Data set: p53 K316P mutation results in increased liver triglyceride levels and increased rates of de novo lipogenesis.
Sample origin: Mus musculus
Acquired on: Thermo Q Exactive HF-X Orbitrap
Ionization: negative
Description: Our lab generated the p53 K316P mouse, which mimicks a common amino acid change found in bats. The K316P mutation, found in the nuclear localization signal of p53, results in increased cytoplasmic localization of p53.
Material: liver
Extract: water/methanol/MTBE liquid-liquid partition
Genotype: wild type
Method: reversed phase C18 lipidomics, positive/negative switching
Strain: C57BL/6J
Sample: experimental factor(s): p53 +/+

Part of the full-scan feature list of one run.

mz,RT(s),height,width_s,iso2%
401.0036,490,1.1e5,20,-
319.0002,490,9.1e4,12,-
446.3768,491,1.1e6,9,-
857.5110,491,2.0e5,15,-
844.5692,491,1.9e5,9,-
411.0066,491,1.5e5,9,-
254.9865,491,1.2e5,35,-
481.0104,491,1.2e5,12,-
1265.9826,493,1.6e5,35,-
242.9865,493,1.5e5,123,-
455.0137,493,1.4e5,35,-
396.9916,493,1.2e5,25,-
522.3938,494,2.5e5,7,-
373.0105,494,1.5e5,22,-
629.0394,496,1.2e5,18,-
379.0007,496,9.1e4,7,-
922.5620,497,1.4e6,9,26
842.5570,497,4.3e5,13,-
904.4963,497,3.3e5,7,-
1800.1168,497,2.9e5,16,-
363.0070,497,1.3e5,26,-
862.5424,499,4.1e5,7,-
955.4931,499,3.2e5,7,-
285.0166,500,4.1e5,85,-
497.0963,500,2.6e5,17,-
842.4522,500,2.4e5,10,-
433.0107,500,1.6e5,13,-
341.0042,500,1.5e5,33,-
380.9974,500,1.3e5,46,-
361.0108,500,1.1e5,14,-
887.5076,502,1.2e6,10,-
743.4672,502,3.6e5,9,-
918.4385,502,3.5e5,9,-
860.5462,502,3.1e5,9,-
930.4240,502,3.0e5,7,-
1365.9764,502,2.4e5,47,-
441.2532,502,1.8e5,45,-
1623.0641,503,3.4e5,6,-
869.4704,503,2.3e5,6,-
916.5343,504,1.3e6,9,-
1652.0919,504,4.7e5,6,-
863.5243,504,4.5e5,32,-
984.5211,504,4.5e5,9,-
838.5175,504,4.3e5,7,-
920.4686,504,4.1e5,11,-
865.5369,504,4.0e5,9,-
1588.0375,504,3.4e5,6,-
540.0895,504,3.1e5,56,-
782.5361,504,2.8e5,19,-
840.5163,504,2.1e5,6,-
300.9917,504,1.3e5,30,-
332.9980,504,1.3e5,19,-
254.9865,504,1.1e5,7,-
871.5487,506,3.1e5,6,-
949.5083,506,2.7e5,10,-
903.5610,506,2.6e5,7,-
432.9920,506,1.3e5,29,-
266.9866,507,2.5e5,42,-
772.5144,509,4.2e5,7,-
652.4571,510,6.5e5,6,-
473.2830,510,2.2e5,25,-
1465.9686,511,3.6e5,51,-
763.5096,513,1.1e6,11,-
743.4893,513,8.9e5,10,-
792.5824,513,8.6e5,8,-
966.5490,513,6.6e5,8,-
816.5417,513,6.0e5,10,-
740.5156,513,2.6e5,18,-
756.5198,513,2.2e5,12,-
1044.6961,513,2.1e5,10,-
814.5164,514,1.0e6,8,-
1672.0799,514,8.9e5,8,-
841.5377,514,6.8e5,8,-
302.2208,514,5.8e5,15,-
1200.8342,514,3.5e5,36,-
1576.0662,514,3.4e5,10,-
1670.0774,514,3.2e5,16,-
1134.7519,514,2.9e5,57,-
279.2333,514,2.3e5,6,-
745.5033,516,6.6e5,14,-
960.5206,516,6.2e5,10,-
1603.0777,516,5.3e5,17,-
824.1208,516,4.8e5,7,-
1702.1096,516,4.7e5,7,-
557.4583,516,4.2e5,11,-
862.6129,516,4.2e5,16,-
1740.0645,516,4.0e5,11,-
780.5198,516,3.3e5,24,-
1578.0717,516,3.2e5,10,-
650.0513,516,3.1e5,24,-
242.1761,516,2.6e5,25,-
1611.0439,516,2.5e5,6,-
1540.0393,517,8.5e5,6,-
1696.0774,517,6.4e5,8,-
924.5770,517,3.5e5,7,-
1646.0738,517,2.8e5,11,-
1091.7543,517,2.3e5,8,-
1652.0902,518,7.2e5,8,-
1564.0382,518,7.1e5,7,-
836.5465,518,7.0e5,8,-
710.4771,518,6.6e5,15,-
776.5265,518,2.4e5,5,-
299.0685,520,2.4e5,34,-
780.4825,521,5.8e5,8,-
869.5211,521,5.2e5,10,-
782.5346,521,2.2e5,5,-
769.5039,523,1.2e6,8,-
839.5067,523,4.8e5,5,-
778.5051,523,4.4e5,7,-
1679.1130,524,6.3e5,10,-
863.5167,524,3.5e5,16,-
794.5099,524,3.2e5,7,-
624.5216,524,2.6e5,7,-
1010.5367,525,6.0e5,11,-
847.5503,525,4.6e5,8,-
1723.0995,525,4.5e5,14,-
649.0449,525,3.4e5,39,-
879.5012,525,2.9e5,11,-
1772.1102,527,1.3e6,7,51
719.5356,527,6.8e5,8,-
901.5446,527,5.4e5,7,-
264.9906,527,1.9e5,12,-
891.5528,528,8.8e5,10,-
1640.0714,528,8.5e5,5,-
1370.7787,528,8.3e5,7,-
1711.0808,528,8.3e5,7,-
752.5249,528,6.3e5,11,-
659.5149,528,6.2e5,5,-
313.0480,528,2.1e5,10,-
804.4801,529,1.0e6,9,-
1658.0381,529,4.7e5,12,-
291.9876,529,4.5e5,37,-
845.5206,529,4.5e5,10,-
878.4961,529,4.3e5,8,-
1634.0395,529,3.9e5,10,-
1498.9941,529,3.8e5,5,-
1661.0577,529,3.2e5,8,-
958.5209,529,2.9e5,7,-
1654.1089,531,1.3e6,14,-
677.9817,531,6.7e5,18,-
842.5367,531,5.8e5,7,-
906.4237,531,4.8e5,11,-
1722.0956,531,4.5e5,12,-
949.5062,531,4.5e5,10,-
836.5239,531,3.2e5,5,-
1521.9906,532,1.2e6,5,-
1167.7016,532,4.9e5,5,-
559.4740,532,3.1e5,19,-
845.4710,532,3.0e5,5,-
304.9833,532,2.1e5,14,-
1604.0917,533,1.2e6,7,-
1151.7054,533,8.0e5,7,-
1608.0262,533,4.9e5,7,-
1134.7514,533,2.7e5,7,-
1407.0458,535,1.4e6,5,66
632.4939,535,1.2e6,9,-
818.5564,535,7.9e5,7,-
1457.0593,535,6.6e5,5,33
916.5326,535,4.6e5,5,-
1432.0499,535,4.1e5,5,90
681.0351,535,3.1e5,5,-
793.5038,538,1.1e6,7,-
840.5569,538,8.6e5,5,-
896.4681,538,6.8e5,8,-
1175.7771,538,6.0e5,5,-
782.5353,539,1.3e6,7,-
1587.0445,539,1.0e6,15,-
1518.0443,539,8.0e5,7,-
926.5101,540,8.7e5,9,-
624.5209,542,1.1e6,7,-
1743.0651,543,1.3e6,9,-
840.5325,544,1.3e6,8,-
710.4780,544,6.8e5,12,-
1610.0334,546,5.0e5,17,-
1637.0638,547,1.2e6,9,-
293.1793,547,9.0e5,29,-
868.5333,548,1.1e6,9,-
847.5503,548,8.7e5,8,-
1563.0463,548,7.8e5,9,-
743.5342,548,6.0e5,11,-
892.5335,550,1.1e6,5,-
1569.0754,551,1.4e6,9,-
1589.0609,552,1.4e6,11,49
279.2329,552,1.0e6,11,-
795.5193,553,1.3e6,5,-
843.5521,553,5.5e5,9,-
303.0271,553,5.2e5,16,-
818.5312,555,9.5e5,7,-
686.4772,555,8.6e5,7,-
733.4823,555,7.9e5,5,-
783.5412,555,6.6e5,5,-
1667.1001,555,5.9e5,13,-
1530.0542,556,1.4e6,9,-
1612.0511,557,6.1e5,8,-
810.5219,559,1.1e6,9,-
721.4819,559,8.4e5,15,-
1476.0067,559,7.3e5,7,-
1509.0173,561,5.5e5,5,-
503.3716,573,1.4e6,5,-
505.3512,573,1.2e6,5,-
